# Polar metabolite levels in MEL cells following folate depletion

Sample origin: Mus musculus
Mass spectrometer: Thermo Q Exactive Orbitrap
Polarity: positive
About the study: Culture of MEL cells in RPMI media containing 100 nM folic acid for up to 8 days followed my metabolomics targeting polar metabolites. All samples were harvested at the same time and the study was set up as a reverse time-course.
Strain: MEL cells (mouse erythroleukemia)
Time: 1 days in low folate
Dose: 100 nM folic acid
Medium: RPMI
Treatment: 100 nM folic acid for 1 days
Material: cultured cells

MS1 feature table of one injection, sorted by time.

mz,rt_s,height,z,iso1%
298.186,138,6.2e4,-,-
283.165,138,6.0e4,-,-
257.152,138,7.9e4,-,-
177.112,139,2.0e5,-,-
174.112,139,1.2e5,-,-
183.149,139,9.0e4,-,-
156.102,139,6.8e4,-,-
776.641,141,1.5e5,-,-
794.565,142,1.1e5,-,-
246.206,142,1.0e5,-,-
646.613,142,1.0e5,-,-
228.123,142,8.9e4,-,-
116.126,142,8.2e4,-,-
152.128,142,7.9e4,-,-
680.511,142,7.5e4,-,-
461.272,142,7.1e4,-,-
227.175,144,2.2e5,-,-
115.095,144,1.3e5,-,-
754.571,144,1.0e5,-,-
155.107,144,9.0e4,-,-
136.062,144,8.8e4,-,-
123.040,144,8.4e4,-,-
184.133,144,8.0e4,-,-
274.201,144,7.0e4,-,-
256.155,144,6.2e4,-,-
703.509,144,6.0e4,-,-
211.180,145,1.1e5,-,-
815.691,145,1.0e5,-,-
83.060,145,8.8e4,-,-
649.631,145,8.5e4,-,-
91.743,145,8.5e4,-,-
751.544,145,7.2e4,-,-
207.124,145,6.0e4,-,-
215.978,147,4.8e5,-,-
261.036,147,1.3e5,-,-
131.162,147,8.5e4,-,-
210.160,147,8.4e4,-,-
300.216,147,7.3e4,-,-
276.180,147,5.9e4,-,-
160.076,148,3.2e5,-,-
152.107,148,1.1e5,-,-
233.005,148,1.1e5,-,-
281.179,148,5.6e4,-,-
204.069,150,3.2e5,-,-
182.092,150,2.3e5,-,-
217.191,150,1.8e5,-,-
301.118,150,1.7e5,-,-
576.411,150,1.3e5,-,-
198.149,150,1.2e5,-,-
675.542,150,9.4e4,-,-
725.530,150,9.0e4,-,-
228.159,150,8.5e4,-,-
298.346,150,7.7e4,-,-
288.112,150,7.6e4,-,-
251.981,150,7.4e4,-,-
292.175,150,6.7e4,-,-
805.554,150,6.7e4,-,-
254.175,150,6.7e4,-,-
418.047,150,6.4e4,-,-
216.159,150,5.9e4,-,-
172.097,151,3.6e5,-,-
254.115,151,1.6e5,-,-
257.153,151,1.0e5,-,-
156.102,151,7.0e4,-,-
245.149,151,6.7e4,-,-
232.154,151,5.9e4,-,-
272.185,151,5.6e4,-,-
346.310,152,1.6e5,-,-
334.295,152,1.0e5,-,-
705.581,152,6.8e4,-,-
354.284,152,5.6e4,-,-
198.052,154,5.4e5,-,-
138.091,154,1.8e5,-,-
286.117,154,1.8e5,-,-
318.300,154,1.3e5,-,-
212.164,154,1.0e5,-,-
334.338,154,9.8e4,-,-
166.097,154,8.6e4,-,-
156.138,154,8.2e4,-,-
904.588,154,6.6e4,-,-
271.143,154,6.1e4,-,-
279.093,154,5.7e4,-,-
283.190,154,5.6e4,-,-
254.160,155,1.3e5,-,-
254.211,155,5.9e4,-,-
199.087,157,9.3e4,-,-
246.206,157,8.5e4,-,-
180.102,157,7.5e4,-,-
91.743,157,7.1e4,-,-
283.165,157,6.2e4,-,-
269.179,157,5.9e4,-,-
169.076,158,3.2e5,-,-
312.326,158,2.1e5,1,29
159.082,158,1.6e5,-,-
664.460,158,1.6e5,-,-
680.479,158,1.3e5,-,-
798.633,158,1.1e5,-,-
570.457,158,9.9e4,-,-
284.331,158,9.5e4,-,-
173.128,158,9.4e4,-,-
